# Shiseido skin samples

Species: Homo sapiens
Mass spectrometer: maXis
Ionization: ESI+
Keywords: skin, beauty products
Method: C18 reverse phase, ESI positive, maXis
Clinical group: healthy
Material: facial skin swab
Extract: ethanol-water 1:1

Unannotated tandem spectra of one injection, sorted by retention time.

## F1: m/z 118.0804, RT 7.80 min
strong (>30%): 118.084
medium (5-30%): 118.115

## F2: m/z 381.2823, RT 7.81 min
strong (>30%): 217.053 364.301 203.017 181.063 132.096 105.072 357.191 320.961 345.229 341.307 360.195 199.029 261.035
medium (5-30%): 350.860

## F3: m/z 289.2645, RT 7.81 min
strong (>30%): 271.263
medium (5-30%): 287.200 97.094 289.264 272.259

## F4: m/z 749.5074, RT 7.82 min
strong (>30%): 171.061 747.525 487.350 129.059 363.208 367.849 581.376 745.500 377.217 391.186 246.970 467.148 711.392 719.476

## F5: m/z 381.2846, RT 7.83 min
strong (>30%): 175.156 140.104 106.036 361.278 324.805 340.216 364.303 330.771 362.299

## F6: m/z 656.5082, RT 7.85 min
strong (>30%): 639.503 640.507 133.084 221.146 474.674 235.158 654.495 568.314 545.756 653.507 616.878 239.153 401.362 653.460

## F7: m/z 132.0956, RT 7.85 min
strong (>30%): 86.093 88.004 117.961

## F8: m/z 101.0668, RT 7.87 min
strong (>30%): 101.070

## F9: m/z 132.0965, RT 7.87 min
strong (>30%): 86.095 115.966
medium (5-30%): 120.024

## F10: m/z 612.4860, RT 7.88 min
strong (>30%): 595.474 85.064 371.225 83.019 89.058 474.874 301.124 610.354
medium (5-30%): 223.254 474.960 322.979 551.089 339.931 609.129

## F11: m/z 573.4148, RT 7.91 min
strong (>30%): 571.418 300.850 433.689 346.922 416.054 392.936 316.803 516.822 524.969 509.875 364.412
medium (5-30%): 322.854 196.154

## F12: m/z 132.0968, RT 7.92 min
strong (>30%): 132.099
medium (5-30%): 99.516 86.095
weak (<5%): 75.433

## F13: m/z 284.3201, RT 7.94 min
strong (>30%): 215.893 228.899 279.909 235.094 263.894 205.843 243.884
medium (5-30%): 153.155

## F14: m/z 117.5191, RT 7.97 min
strong (>30%): 99.004 116.000

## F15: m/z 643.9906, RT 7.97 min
strong (>30%): 272.173 351.326 283.256 212.058 606.705 284.267 312.317 227.207 201.167 576.758 305.839 641.484 370.799 555.748

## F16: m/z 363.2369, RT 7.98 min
strong (>30%): 147.008 343.311 361.240 102.062 251.130 345.246
medium (5-30%): 250.851 86.881 116.855

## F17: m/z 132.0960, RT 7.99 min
strong (>30%): 112.015 111.021 86.098
medium (5-30%): 116.973

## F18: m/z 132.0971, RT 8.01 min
strong (>30%): 111.018 132.099 120.021 100.014 119.956 118.973 86.095
medium (5-30%): 112.014 100.966

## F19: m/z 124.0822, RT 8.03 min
strong (>30%): 124.085
medium (5-30%): 123.091 124.111
weak (<5%): 124.034

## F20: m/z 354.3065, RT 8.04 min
strong (>30%): 354.310 331.303 97.096 349.838 149.102 331.921
medium (5-30%): 329.168 330.855 352.252 319.001 220.868 176.115

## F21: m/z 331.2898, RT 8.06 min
strong (>30%): 77.004 313.293 121.067 149.104 234.823 131.086 162.895 312.783 272.219 162.910 289.067 329.198
medium (5-30%): 279.835

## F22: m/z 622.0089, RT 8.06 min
strong (>30%): 289.958 268.822 508.339 291.937 540.007 559.031 174.131 311.944 243.945 261.910 292.952 413.992 228.906 558.025

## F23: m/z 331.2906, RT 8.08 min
strong (>30%): 313.294 147.087 314.307 96.019 131.090 306.865
medium (5-30%): 148.079 251.285 313.207 302.824 160.864

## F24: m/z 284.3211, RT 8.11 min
strong (>30%): 175.113 192.876 261.892 250.882 257.888 233.899 238.874 241.239
medium (5-30%): 241.732 260.913 242.169

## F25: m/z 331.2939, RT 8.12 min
strong (>30%): 313.294 329.245 223.081 129.077 294.699 265.895 303.824 164.911 311.267
medium (5-30%): 314.292

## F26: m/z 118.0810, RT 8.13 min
strong (>30%): 118.088
weak (<5%): 118.224

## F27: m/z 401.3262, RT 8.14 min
strong (>30%): 191.144 353.830 383.173 161.135 299.269 275.194 368.005 253.194 274.238
medium (5-30%): 383.317 201.221 126.900

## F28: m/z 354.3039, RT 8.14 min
strong (>30%): 332.306 331.305 238.931 292.862 115.960 177.127 216.922 349.310

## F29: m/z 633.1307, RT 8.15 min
strong (>30%): 373.097 631.466 239.082 126.075 195.119 241.074 162.905 629.437 487.714 541.294 223.057 371.106 350.291 225.048

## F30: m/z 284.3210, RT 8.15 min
strong (>30%): 236.233 134.970 216.930
medium (5-30%): 87.077

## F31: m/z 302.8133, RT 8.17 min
strong (>30%): 285.273 162.916 173.091 261.895
medium (5-30%): 127.145 180.922 301.142 219.196 233.894 301.175 188.870

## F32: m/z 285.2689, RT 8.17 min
strong (>30%): 279.902 281.914 93.070 263.886 283.286
medium (5-30%): 234.897 204.854 281.079 116.972 233.894

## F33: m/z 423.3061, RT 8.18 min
strong (>30%): 342.201 244.064 189.007 375.032 381.827 173.150 198.064 302.819 176.983 379.223 396.239 327.834 395.224
medium (5-30%): 346.780

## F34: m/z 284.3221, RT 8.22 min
strong (>30%): 277.914 111.071 279.901 80.947 199.206 261.891 174.858 173.093 251.909
medium (5-30%): 230.860 100.991 103.127

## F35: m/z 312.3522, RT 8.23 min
strong (>30%): 272.115 167.149 83.019 293.218 179.178

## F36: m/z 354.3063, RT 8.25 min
strong (>30%): 331.306 131.072 310.318 240.914 275.245 333.297 332.300 351.838
medium (5-30%): 95.090 290.282

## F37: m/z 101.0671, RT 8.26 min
strong (>30%): 101.070
medium (5-30%): 89.001

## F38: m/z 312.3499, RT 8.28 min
strong (>30%): 287.912 266.969 252.837

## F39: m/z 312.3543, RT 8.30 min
strong (>30%): 312.358
medium (5-30%): 85.098 107.967 310.311 144.098 310.342 288.848 309.164 309.915 218.872

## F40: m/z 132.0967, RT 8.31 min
strong (>30%): 111.021 106.014 82.052 112.020 103.955 116.971 115.962 88.999

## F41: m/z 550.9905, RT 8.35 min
strong (>30%): 413.268 212.152 403.739
medium (5-30%): 353.342 250.990 537.014 467.248 272.792 297.096 525.484 163.071 199.053 276.159 148.998

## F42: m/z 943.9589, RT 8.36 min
strong (>30%): 806.688 453.266 454.746 281.087 285.815 367.205 453.183 900.704 179.995 584.703 765.778 784.956 255.235 940.673

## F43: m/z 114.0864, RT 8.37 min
strong (>30%): 96.081 94.939

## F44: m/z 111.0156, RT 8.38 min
strong (>30%): 108.518 99.510
medium (5-30%): 108.936

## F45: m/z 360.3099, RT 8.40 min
strong (>30%): 208.919 184.884 204.056 358.251 324.808
medium (5-30%): 225.010

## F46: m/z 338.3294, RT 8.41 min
strong (>30%): 321.313 125.130 85.064 275.277 142.126 297.172 177.154 184.885 240.230
medium (5-30%): 171.157 181.086 258.860 123.116 319.296

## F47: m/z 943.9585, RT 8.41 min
strong (>30%): 284.816 162.904 942.039 883.956 827.049 99.078 774.786 546.681 935.274 880.721 827.883 608.701 757.606 364.788

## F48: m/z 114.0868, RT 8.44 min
strong (>30%): 114.090

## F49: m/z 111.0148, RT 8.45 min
strong (>30%): 106.014
medium (5-30%): 109.014

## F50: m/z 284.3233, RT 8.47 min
strong (>30%): 116.968 233.894 261.896 215.894 256.136 80.946 145.122 279.884 148.963 251.911 260.905

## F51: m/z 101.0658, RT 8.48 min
strong (>30%): 101.069
medium (5-30%): 100.509 100.076

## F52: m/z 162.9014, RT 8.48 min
strong (>30%): 162.905 133.976

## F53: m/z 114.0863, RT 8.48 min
strong (>30%): 114.093 113.061 114.112
medium (5-30%): 114.050

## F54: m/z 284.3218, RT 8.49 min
strong (>30%): 127.109 269.922 121.063 279.914 228.903 251.911 281.897 279.114 194.865 280.917 267.284 256.892

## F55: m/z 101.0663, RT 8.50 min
strong (>30%): 101.071
medium (5-30%): 100.516

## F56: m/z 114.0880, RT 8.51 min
strong (>30%): 114.091
medium (5-30%): 96.080

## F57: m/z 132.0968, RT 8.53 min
strong (>30%): 99.511 108.516 132.100
medium (5-30%): 109.513 86.097
weak (<5%): 82.049

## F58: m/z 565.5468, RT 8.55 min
strong (>30%): 310.311 282.281 281.290
medium (5-30%): 311.318 300.307 312.300 115.112 249.074 560.648 311.886 359.220 299.299 378.959 399.763

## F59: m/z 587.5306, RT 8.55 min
strong (>30%): 343.762 446.698 192.912 82.945 339.079 501.719 285.834 548.084 287.194 393.298 585.465 585.425 437.696 584.290

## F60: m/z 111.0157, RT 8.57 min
strong (>30%): 84.059

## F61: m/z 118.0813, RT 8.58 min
strong (>30%): 100.023

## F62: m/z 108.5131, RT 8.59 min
strong (>30%): 108.883 108.598

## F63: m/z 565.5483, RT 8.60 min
strong (>30%): 310.309 282.281 311.312 281.295
medium (5-30%): 309.326 283.284 299.310 300.308 190.895 327.335 284.283
weak (<5%): 562.128 563.454 240.832

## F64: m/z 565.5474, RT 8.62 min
strong (>30%): 282.278 310.310
medium (5-30%): 309.328 299.304 281.294 283.285 327.335 328.345 311.313 312.315
weak (<5%): 284.283 80.950 444.375 300.306

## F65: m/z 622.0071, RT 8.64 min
strong (>30%): 184.888 254.925 290.922 351.958 209.036 311.954 190.904 248.910 315.129 415.970 551.341 448.946 245.946 291.040

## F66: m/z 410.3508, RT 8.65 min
strong (>30%): 130.049 131.050 84.045 217.124 372.741 155.175 392.386 408.157 408.826
medium (5-30%): 241.992 342.776

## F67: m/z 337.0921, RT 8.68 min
strong (>30%): 274.834 335.225 270.974 318.995 296.286 304.924 258.862
medium (5-30%): 138.850

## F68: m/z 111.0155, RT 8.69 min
strong (>30%): 109.019 100.014
medium (5-30%): 108.861

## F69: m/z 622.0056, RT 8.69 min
strong (>30%): 554.997 135.003 351.966 454.185 455.979 540.009 103.076 331.948 247.986 291.217 282.822 332.930 171.120 103.003

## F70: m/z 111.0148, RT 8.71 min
strong (>30%): 88.004 107.014

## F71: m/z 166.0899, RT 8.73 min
strong (>30%): 124.088 125.072 149.071
medium (5-30%): 111.086

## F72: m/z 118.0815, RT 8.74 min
strong (>30%): 118.086
medium (5-30%): 117.063 117.955

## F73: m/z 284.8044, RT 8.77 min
strong (>30%): 122.105 218.934 197.071 222.860 284.808 226.132 231.888 261.898 215.882 220.866 247.232
medium (5-30%): 243.886

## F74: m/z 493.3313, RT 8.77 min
strong (>30%): 349.188 262.787 107.965 491.813 242.845 225.037 378.817 387.800 455.362 459.431 366.781
medium (5-30%): 118.848

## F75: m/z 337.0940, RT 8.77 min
strong (>30%): 80.945 335.281 90.973 139.110 220.141 222.159 279.264 303.822 270.979 82.952
medium (5-30%): 316.983 321.325

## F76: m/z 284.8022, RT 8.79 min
strong (>30%): 245.147 233.902 279.915 261.896 243.881 256.885

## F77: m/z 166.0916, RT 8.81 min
strong (>30%): 110.072 124.087 83.060 138.090 149.081

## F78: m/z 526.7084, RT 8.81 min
strong (>30%): 190.902 194.077
medium (5-30%): 101.074 291.120 482.891 442.321 523.599 509.480 505.065 359.008 524.937
weak (<5%): 510.718

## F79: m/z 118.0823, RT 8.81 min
strong (>30%): 118.085
medium (5-30%): 118.113 118.579

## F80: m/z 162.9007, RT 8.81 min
strong (>30%): 134.072 122.067

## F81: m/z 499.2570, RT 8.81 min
strong (>30%): 284.813 243.032 254.046 421.441 325.165 497.381 162.912 165.215 304.977 190.899 361.010 376.878

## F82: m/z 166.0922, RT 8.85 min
strong (>30%): 125.078 138.086 106.064 149.070 124.100 149.118

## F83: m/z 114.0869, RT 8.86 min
strong (>30%): 114.092

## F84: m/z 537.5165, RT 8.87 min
strong (>30%): 282.277
medium (5-30%): 281.295 283.279 299.303 300.311
weak (<5%): 284.290

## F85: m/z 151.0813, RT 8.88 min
strong (>30%): 110.060

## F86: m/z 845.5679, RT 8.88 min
strong (>30%): 233.170 842.651 777.475 709.712 841.632 842.767 81.031 762.468 307.140 736.507 648.737 719.457 563.367 338.965

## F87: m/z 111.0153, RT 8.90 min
strong (>30%): 98.962

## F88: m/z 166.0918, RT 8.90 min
strong (>30%): 124.086 125.085 110.068 82.023

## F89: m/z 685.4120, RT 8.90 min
strong (>30%): 458.745 297.180 351.092 177.118 352.904 425.330 97.102 190.899 564.008 188.069 175.135 609.387 209.095 311.290

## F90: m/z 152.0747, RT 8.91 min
strong (>30%): 152.077 111.060 111.090 126.067

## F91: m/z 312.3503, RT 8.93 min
strong (>30%): 310.310 149.056 211.073 293.174 151.080
